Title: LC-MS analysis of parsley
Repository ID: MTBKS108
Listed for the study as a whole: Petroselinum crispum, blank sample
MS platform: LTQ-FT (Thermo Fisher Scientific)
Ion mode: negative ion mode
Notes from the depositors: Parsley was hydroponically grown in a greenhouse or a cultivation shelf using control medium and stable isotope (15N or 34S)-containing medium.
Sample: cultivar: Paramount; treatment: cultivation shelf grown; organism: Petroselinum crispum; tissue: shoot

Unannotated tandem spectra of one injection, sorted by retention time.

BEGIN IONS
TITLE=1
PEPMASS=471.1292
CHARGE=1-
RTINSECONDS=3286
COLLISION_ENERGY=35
163.0644 13
307.1031 100
325.1890 37
427.2079 53
453.2177 4
END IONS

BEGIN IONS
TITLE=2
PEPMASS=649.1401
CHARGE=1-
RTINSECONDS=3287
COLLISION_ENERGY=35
293.1479 10
327.0886 17
328.2212 10
369.1917 13
417.4930 11
455.5132 14
473.3674 49
474.3766 18
506.1714 60
545.4232 12
557.3722 13
587.6826 12
588.3415 33
589.3173 18
590.4699 12
605.5859 44
606.3348 68
613.3644 13
615.2386 20
631.2473 100
632.2394 47
637.1722 10
END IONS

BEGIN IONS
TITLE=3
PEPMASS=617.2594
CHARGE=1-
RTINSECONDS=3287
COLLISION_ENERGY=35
306.1584 4
537.4590 6
555.3921 11
573.3602 5
581.4218 19
584.2750 10
599.2851 100
END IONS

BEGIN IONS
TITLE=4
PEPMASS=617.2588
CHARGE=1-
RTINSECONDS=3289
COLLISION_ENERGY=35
306.2165 8
537.3050 5
555.4631 13
573.4350 5
581.3887 19
584.3593 8
599.3032 100
END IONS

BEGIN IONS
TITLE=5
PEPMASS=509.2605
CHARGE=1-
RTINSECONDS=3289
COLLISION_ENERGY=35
289.1492 4
307.1661 5
377.2457 5
403.2977 5
421.2979 100
439.3094 8
END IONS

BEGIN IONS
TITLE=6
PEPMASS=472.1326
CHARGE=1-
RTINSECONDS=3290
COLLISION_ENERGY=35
163.0246 12
307.1429 100
308.2175 19
325.1435 19
427.2362 49
428.2535 14
453.2904 4
END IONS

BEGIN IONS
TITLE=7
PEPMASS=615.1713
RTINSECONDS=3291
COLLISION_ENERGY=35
306.2104 7
307.1971 11
349.1799 6
425.1530 26
427.3214 87
451.2032 3
469.2833 100
471.0868 33
509.2476 31
513.1373 4
553.0622 7
571.1810 18
597.4114 11
END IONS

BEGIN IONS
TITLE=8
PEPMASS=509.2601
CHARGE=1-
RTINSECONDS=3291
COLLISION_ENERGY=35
275.1388 4
289.2195 7
307.2785 3
347.3389 5
403.2509 5
421.2852 100
439.2422 13
463.3217 3
END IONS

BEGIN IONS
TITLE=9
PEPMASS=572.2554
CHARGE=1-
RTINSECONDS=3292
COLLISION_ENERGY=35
202.0919 15
211.9666 25
264.1379 24
268.0287 17
325.2613 21
385.1305 27
446.8591 15
474.9432 17
496.1707 13
497.2426 30
509.4722 24
519.8875 40
526.2752 100
527.4673 31
528.1666 23
545.4466 14
549.4462 22
550.3372 99
554.4326 56
555.5409 31
557.2225 49
565.2318 34
END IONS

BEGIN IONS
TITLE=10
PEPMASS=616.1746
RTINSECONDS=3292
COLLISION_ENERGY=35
306.1310 7
307.1790 10
349.1607 6
389.2643 3
425.1404 29
427.1798 100
428.3071 14
451.2293 7
469.2479 86
470.2114 22
471.1584 37
472.1373 11
509.2675 24
510.3176 6
513.0650 5
553.2741 7
571.1343 16
572.1532 7
597.3768 6
END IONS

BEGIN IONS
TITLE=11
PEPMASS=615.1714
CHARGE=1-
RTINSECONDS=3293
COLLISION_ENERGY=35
306.1687 9
307.1794 11
349.1200 5
389.2072 5
425.2712 29
427.2151 96
451.1899 5
469.2818 100
471.1446 37
509.2861 32
513.1229 7
553.2251 4
571.2831 15
597.4703 10
END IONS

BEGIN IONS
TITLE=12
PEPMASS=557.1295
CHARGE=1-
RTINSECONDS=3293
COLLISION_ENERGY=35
349.3348 3
471.3654 4
509.4034 9
510.4392 100
513.1756 74
538.2899 4
539.3086 4
END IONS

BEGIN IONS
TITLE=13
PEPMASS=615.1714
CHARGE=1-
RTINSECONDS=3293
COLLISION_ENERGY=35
306.1210 8
307.1741 10
349.0642 4
425.1651 33
426.1998 8
427.2200 100
428.2943 27
451.3203 5
469.2220 99
470.2299 25
471.1871 45
472.1655 11
509.3140 27
510.2719 14
513.1382 9
553.1068 3
571.1905 20
572.3192 6
597.3419 3
END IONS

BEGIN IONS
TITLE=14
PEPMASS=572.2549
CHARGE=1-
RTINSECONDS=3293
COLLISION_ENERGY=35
195.0877 21
341.1825 33
393.3770 15
402.2187 26
418.1617 31
428.4841 41
429.4456 25
441.3492 15
443.4006 17
471.1703 71
497.4131 26
510.7723 22
520.2790 60
526.1730 45
528.9141 20
530.2449 29
534.6631 17
540.1935 14
541.5317 16
554.3994 100
558.0197 30
563.3173 31
END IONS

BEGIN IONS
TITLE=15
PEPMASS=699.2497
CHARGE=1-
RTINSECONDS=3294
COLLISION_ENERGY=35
551.2127 4
653.1280 5
655.2609 100
END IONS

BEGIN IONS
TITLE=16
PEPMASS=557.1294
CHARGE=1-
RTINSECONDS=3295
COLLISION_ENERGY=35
349.2366 7
471.1516 4
510.3077 51
513.1336 100
END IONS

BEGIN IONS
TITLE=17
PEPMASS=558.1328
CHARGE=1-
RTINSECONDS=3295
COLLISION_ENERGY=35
258.2245 4
326.3182 4
349.0056 7
349.9828 5
394.2554 5
413.1710 6
419.2872 5
431.2963 4
472.2725 5
496.2885 4
511.2438 19
512.9160 5
514.1993 100
518.1279 4
521.5532 10
539.1170 5
540.3929 6
END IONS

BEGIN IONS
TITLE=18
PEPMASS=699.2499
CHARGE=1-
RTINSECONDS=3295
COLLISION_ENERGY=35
549.4767 4
551.2254 9
653.2257 6
654.8252 13
655.4299 100
END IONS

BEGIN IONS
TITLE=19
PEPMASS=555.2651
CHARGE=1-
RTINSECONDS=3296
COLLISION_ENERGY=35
349.1069 4
471.1331 5
510.2817 10
511.4537 4
513.1156 100
END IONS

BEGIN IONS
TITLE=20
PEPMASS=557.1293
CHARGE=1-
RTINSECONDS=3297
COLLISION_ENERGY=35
512.1318 3
514.0912 100
END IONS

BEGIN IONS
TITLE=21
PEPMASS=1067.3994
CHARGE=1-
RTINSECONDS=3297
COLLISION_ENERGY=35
575.3977 14
619.1533 18
639.2346 59
658.3547 8
665.5751 100
724.4932 35
889.5831 13
895.6401 20
905.2485 30
924.7549 29
965.8135 70
979.0399 11
995.2150 19
1001.7885 22
1018.9797 26
1022.5045 38
1023.5823 27
1049.4515 19
END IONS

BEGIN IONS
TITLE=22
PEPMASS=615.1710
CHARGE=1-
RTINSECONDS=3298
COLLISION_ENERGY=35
306.1218 14
307.2531 9
308.1868 8
425.3242 20
426.2413 29
427.2535 45
428.2429 100
429.2799 29
469.2512 28
470.2607 94
471.2695 53
472.1939 47
473.3243 17
510.2586 29
511.1835 9
514.2056 10
515.1226 10
555.3020 13
572.1749 20
573.3099 11
581.2628 13
599.3406 84
END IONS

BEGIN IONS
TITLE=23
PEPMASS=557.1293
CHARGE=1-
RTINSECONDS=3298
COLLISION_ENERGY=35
473.0802 5
513.0101 4
515.0981 100
END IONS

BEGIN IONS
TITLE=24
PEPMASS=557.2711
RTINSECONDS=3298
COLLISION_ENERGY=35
349.1871 4
471.2005 6
513.1267 100
END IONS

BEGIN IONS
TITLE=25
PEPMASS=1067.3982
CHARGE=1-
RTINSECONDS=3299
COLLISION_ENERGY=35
511.4189 13
860.3046 57
903.3875 81
918.1877 14
939.5837 28
951.6221 100
984.5400 11
1049.6609 14
END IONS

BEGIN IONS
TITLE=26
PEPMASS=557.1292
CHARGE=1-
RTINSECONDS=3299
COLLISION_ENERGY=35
473.2515 3
514.3696 12
515.1800 100
END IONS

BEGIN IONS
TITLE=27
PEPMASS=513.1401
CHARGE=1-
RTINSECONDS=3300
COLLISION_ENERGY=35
163.0900 58
186.9028 6
325.2014 8
349.2374 100
417.2325 4
469.2720 55
END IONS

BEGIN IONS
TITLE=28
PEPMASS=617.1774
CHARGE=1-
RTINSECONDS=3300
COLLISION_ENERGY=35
306.1499 8
308.2050 8
425.2634 19
426.2569 27
427.2442 33
428.2457 100
429.2792 21
452.2997 7
469.2376 29
470.2391 91
471.2293 37
472.2042 58
473.2018 15
510.2645 36
511.3889 8
514.1512 9
554.4687 9
555.3993 6
572.0643 21
573.2697 6
581.3850 6
599.3137 42
END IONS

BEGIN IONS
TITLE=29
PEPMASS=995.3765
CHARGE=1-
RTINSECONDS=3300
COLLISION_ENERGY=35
317.3225 21
417.1549 18
545.2739 34
559.1584 18
592.3900 20
623.1440 34
702.3420 20
728.0511 37
784.1172 17
814.9796 18
836.6274 22
839.1327 29
844.3470 28
877.6250 18
892.5242 29
914.4449 25
950.6472 100
951.6042 60
970.4852 30
975.5167 60
976.2157 69
976.9304 23
END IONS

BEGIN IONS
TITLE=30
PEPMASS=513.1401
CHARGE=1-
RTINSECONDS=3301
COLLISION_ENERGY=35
162.9768 69
186.9620 7
325.1362 12
349.0760 100
469.2918 92
END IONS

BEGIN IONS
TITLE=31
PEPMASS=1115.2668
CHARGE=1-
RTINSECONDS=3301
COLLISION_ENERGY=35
455.4709 19
501.0790 27
539.8237 15
563.4198 90
564.2859 31
595.6621 50
727.5282 24
745.2928 100
808.5454 23
818.4056 36
917.4995 19
923.1757 16
1028.1887 22
1039.7639 26
1093.3757 12
END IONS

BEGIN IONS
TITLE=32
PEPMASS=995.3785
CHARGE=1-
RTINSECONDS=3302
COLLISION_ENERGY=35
294.3129 17
300.1669 10
399.1197 11
417.2060 16
545.2166 14
547.4353 16
573.1462 15
599.4285 12
629.4651 10
640.4238 10
686.8903 24
793.4962 18
802.3904 12
921.1248 12
950.3352 100
951.4591 33
962.6713 14
964.4670 34
965.5439 14
972.9902 30
975.6648 10
976.4438 32
END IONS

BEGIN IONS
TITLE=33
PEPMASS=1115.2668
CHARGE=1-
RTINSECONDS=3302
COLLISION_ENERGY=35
398.1598 16
525.3923 51
546.0540 21
546.7153 24
563.1982 44
564.2505 30
727.5482 23
744.6885 47
746.6319 20
750.4819 93
790.2690 60
872.4387 6
888.3854 51
976.3632 21
982.3114 19
1030.5168 14
1071.6538 43
1072.4911 53
1079.4347 25
1094.6379 67
1098.3021 100
END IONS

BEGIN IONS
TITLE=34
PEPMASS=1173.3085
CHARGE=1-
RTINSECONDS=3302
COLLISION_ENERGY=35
566.9771 66
625.4191 23
888.1619 32
996.3126 100
1010.7715 11
1125.3303 94
1140.9158 19
1150.6261 40
1154.2843 13
END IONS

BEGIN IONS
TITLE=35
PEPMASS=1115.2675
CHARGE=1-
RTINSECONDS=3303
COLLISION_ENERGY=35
563.3407 10
599.2537 22
631.2388 13
715.1652 21
727.3019 50
745.4109 100
1029.1106 51
1071.7048 12
1096.5342 13
1097.5825 20
END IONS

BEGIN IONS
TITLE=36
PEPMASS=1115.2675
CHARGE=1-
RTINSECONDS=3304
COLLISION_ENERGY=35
419.1071 44
430.8886 27
448.4562 9
471.1682 55
475.2567 15
545.2555 44
556.9375 100
563.2882 23
726.5576 24
745.1764 73
757.0643 18
760.7446 23
864.2297 53
880.2255 38
954.0833 11
964.4305 11
997.4551 9
1009.8845 26
1054.7659 25
1071.6460 74
1082.9937 39
1097.6304 26
END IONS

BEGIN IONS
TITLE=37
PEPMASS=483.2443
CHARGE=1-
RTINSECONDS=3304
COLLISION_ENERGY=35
437.3012 100
END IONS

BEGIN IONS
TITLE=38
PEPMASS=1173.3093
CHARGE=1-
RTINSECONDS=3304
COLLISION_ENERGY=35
527.3285 29
532.9005 37
576.7136 25
608.2368 22
613.2405 17
626.5709 27
903.5817 27
978.2413 25
993.4922 28
994.3701 25
1000.5050 38
1008.8491 74
1010.7644 29
1020.4430 49
1029.2534 21
1085.1320 72
1111.4358 90
1128.5576 100
1140.2579 42
1143.1721 8
1155.3102 92
END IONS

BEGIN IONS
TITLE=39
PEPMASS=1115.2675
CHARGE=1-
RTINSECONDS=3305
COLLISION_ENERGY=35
331.1837 17
557.6824 7
558.4947 11
563.1656 100
570.4639 12
571.5499 7
663.3959 12
678.3085 7
728.0740 11
746.6179 24
822.4882 10
940.8112 8
955.3096 10
992.9569 7
1048.3499 8
1068.1949 10
1072.5028 35
1073.2515 6
1075.1875 8
1081.8704 8
1100.4047 15
1102.0496 18
END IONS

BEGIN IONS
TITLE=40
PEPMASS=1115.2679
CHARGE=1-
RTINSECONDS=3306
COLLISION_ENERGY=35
546.0342 33
563.3783 10
564.5033 17
589.0635 12
605.2917 10
685.2144 25
745.3400 17
747.2383 30
749.6308 11
812.3123 29
899.1770 9
937.5302 14
955.8287 13
981.8538 27
1003.0956 9
1056.6458 15
1072.4736 22
1073.4768 37
1085.7450 13
1086.8723 12
1098.6643 22
1099.3837 100
END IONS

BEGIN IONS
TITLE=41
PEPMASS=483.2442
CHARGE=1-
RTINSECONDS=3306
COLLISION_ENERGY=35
437.2716 100
END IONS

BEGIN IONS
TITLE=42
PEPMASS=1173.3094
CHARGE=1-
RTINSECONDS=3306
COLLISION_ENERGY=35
546.2362 16
904.4983 69
922.3367 17
998.7000 44
1081.5129 100
1113.5551 36
1130.0635 15
1130.6799 98
END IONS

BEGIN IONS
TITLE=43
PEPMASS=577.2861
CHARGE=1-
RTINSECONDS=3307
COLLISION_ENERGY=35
253.0708 16
291.2642 35
329.2261 13
355.3174 25
361.2267 25
391.4003 8
393.1909 7
395.4042 10
416.6961 91
492.5076 31
517.5645 53
531.4412 100
534.3416 11
535.2140 9
547.2502 37
560.4528 30
END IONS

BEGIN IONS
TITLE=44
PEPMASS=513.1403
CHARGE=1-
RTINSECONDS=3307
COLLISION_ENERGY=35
163.0039 73
164.0713 41
289.3172 4
325.2419 12
349.2891 26
350.2225 100
366.2650 4
468.9838 8
470.2796 77
495.8660 3
END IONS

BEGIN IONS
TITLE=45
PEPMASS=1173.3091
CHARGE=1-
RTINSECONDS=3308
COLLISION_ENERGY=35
367.3007 16
609.7827 13
625.2042 15
693.2635 100
780.3267 19
943.4675 73
997.6367 94
998.6151 11
1007.6997 14
1075.3993 84
1113.7343 34
1129.2168 42
END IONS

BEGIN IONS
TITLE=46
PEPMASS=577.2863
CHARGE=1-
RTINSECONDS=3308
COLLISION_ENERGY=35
221.1993 7
271.7717 6
299.2399 7
397.3447 5
445.2740 31
489.4403 4
531.2197 100
559.0014 10
562.1242 16
END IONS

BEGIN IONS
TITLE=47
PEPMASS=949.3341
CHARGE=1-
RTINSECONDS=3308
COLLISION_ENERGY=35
904.8493 16
905.5254 100
END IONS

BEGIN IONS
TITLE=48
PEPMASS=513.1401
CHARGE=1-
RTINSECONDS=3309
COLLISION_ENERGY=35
163.0157 29
164.0407 26
326.0667 8
349.1149 100
350.2519 82
469.2658 23
470.2242 94
END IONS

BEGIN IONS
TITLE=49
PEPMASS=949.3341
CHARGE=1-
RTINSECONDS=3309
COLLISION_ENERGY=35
905.4340 100
906.4160 28
END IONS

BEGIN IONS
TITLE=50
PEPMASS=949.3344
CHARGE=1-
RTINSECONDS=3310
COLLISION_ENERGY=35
905.3758 100
END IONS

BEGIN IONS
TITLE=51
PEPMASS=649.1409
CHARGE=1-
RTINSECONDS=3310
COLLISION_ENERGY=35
313.3123 40
325.0014 14
470.2886 93
479.1937 69
517.3723 47
528.7239 100
538.3372 54
573.4449 18
578.4303 46
589.4773 12
598.6446 37
604.8894 32
607.3618 40
630.3469 32
631.4476 83
END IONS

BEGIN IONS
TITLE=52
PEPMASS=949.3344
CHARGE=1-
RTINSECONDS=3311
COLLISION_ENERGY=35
572.5613 3
744.4658 3
796.3358 3
805.3630 5
816.1368 13
905.6151 51
906.5041 100
END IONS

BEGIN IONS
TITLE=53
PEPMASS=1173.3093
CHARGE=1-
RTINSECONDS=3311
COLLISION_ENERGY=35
515.4174 59
569.4240 36
709.2496 100
806.7997 84
867.6304 49
999.4412 66
1012.0345 56
1045.5737 15
1088.3204 44
1100.6694 38
1130.5774 41
1131.4266 19
1140.9836 15
1150.1926 50
END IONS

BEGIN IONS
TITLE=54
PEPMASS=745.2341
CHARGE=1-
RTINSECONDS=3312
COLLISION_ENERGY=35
269.0201 45
475.3551 11
545.2137 100
563.3342 7
END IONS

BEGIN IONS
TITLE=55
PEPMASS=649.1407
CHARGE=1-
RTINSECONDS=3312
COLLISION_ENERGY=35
473.4278 100
519.2426 47
604.2365 59
615.4815 22
631.4193 96
END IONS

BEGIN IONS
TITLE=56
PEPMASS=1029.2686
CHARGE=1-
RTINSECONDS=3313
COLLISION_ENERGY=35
563.6373 20
681.9908 50
703.5431 72
759.5092 29
864.4236 31
907.5507 100
979.6049 80
985.5542 27
END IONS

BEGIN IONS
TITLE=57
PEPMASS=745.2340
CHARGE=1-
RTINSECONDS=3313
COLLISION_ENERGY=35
269.1142 42
475.3694 11
545.2361 100
563.2398 8
END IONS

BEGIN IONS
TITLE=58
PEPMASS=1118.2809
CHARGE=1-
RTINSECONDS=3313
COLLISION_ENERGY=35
343.1653 18
611.6163 23
730.1960 16
843.3801 35
912.5703 53
954.1095 50
976.4873 60
1030.4332 18
1085.4420 36
1099.8303 100
END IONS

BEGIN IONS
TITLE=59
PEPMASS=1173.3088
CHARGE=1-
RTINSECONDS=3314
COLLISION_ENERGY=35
530.4062 28
563.1672 17
599.5195 18
625.6730 7
871.5317 7
1010.5520 5
1045.5355 7
1080.3411 7
1081.3093 28
1098.4940 24
1104.0247 19
1116.3923 5
1130.4725 100
1156.9558 57
END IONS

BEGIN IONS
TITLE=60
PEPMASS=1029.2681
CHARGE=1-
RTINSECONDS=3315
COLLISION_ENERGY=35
552.5417 29
699.5950 100
998.6760 40
END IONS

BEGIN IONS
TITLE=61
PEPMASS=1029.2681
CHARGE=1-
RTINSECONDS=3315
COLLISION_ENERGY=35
512.0859 69
754.2079 59
793.2523 29
865.3278 36
866.6667 39
925.4866 31
935.3799 22
956.9707 33
958.3293 68
969.4336 100
1012.6174 91
END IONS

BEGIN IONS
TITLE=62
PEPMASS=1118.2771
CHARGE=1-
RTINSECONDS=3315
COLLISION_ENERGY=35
523.3956 70
551.4415 17
562.9891 34
605.8541 86
717.2549 40
750.6364 100
808.3302 24
934.0470 51
941.7428 18
955.9142 13
966.4769 30
1000.6156 52
1073.5898 18
1074.2793 52
1086.3320 54
END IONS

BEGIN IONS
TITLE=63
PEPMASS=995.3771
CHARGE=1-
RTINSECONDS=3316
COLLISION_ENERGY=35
306.1599 9
309.1820 28
363.4478 31
372.2729 9
378.0178 11
518.7795 11
523.9517 100
526.1837 20
599.3298 19
625.1322 34
673.2728 27
711.1968 11
834.2327 14
850.3077 10
907.9469 13
910.2340 17
916.5273 12
946.6426 9
952.1982 73
964.5940 13
974.0564 31
978.5709 39
END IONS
